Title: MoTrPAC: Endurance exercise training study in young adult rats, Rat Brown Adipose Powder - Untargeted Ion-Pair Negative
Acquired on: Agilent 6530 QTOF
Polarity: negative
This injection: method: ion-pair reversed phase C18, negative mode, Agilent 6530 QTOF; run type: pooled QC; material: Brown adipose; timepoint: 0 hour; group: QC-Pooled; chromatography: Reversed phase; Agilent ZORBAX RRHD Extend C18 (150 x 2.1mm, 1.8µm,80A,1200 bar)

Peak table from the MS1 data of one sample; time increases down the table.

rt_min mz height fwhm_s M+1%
0.15 698.927 2.1e3 5 -
0.18 362.292 2.5e3 7 -
0.20 370.917 2.6e3 8 -
0.27 316.153 2.5e3 4 -
0.28 119.036 3.8e3 7 -
0.35 638.964 2.7e3 10 -
0.37 632.957 2.2e3 12 -
0.42 446.904 2.1e3 23 -
0.43 656.953 2.2e3 8 -
0.47 638.959 2.2e3 8 -
0.52 552.887 2.8e3 44 -
0.65 634.883 2.1e3 19 -
0.72 1062.017 9.1e3 3 -
0.72 1051.945 8.2e3 3 -
0.72 1155.976 7.3e3 3 -
0.72 1079.943 5.1e3 3 -
0.73 436.951 3.0e3 6 -
0.75 358.965 2.4e3 46 -
0.80 370.915 2.2e3 18 -
0.82 610.906 2.2e3 24 46
0.83 452.915 2.6e3 24 -
0.90 576.933 2.5e3 6 -
0.90 600.953 2.4e3 17 -
0.93 540.970 3.2e3 31 -
0.97 158.939 5.7e3 18 -
1.03 1069.024 1.1e4 7 -
1.03 980.991 5.2e3 4 -
1.05 929.009 1.1e4 8 -
1.05 928.013 1.0e4 8 -
1.05 1198.958 9.2e3 4 -
1.05 1102.975 7.8e3 5 71
1.05 1086.996 7.1e3 4 -
1.05 1021.971 4.8e3 5 -
1.05 482.007 4.1e3 4 -
1.07 772.950 1.0e4 5 -
1.07 1034.947 9.6e3 5 -
1.07 1116.952 9.2e3 6 52
1.07 952.940 8.5e3 6 -
1.07 1036.946 7.4e3 5 54
1.07 870.933 6.0e3 4 -
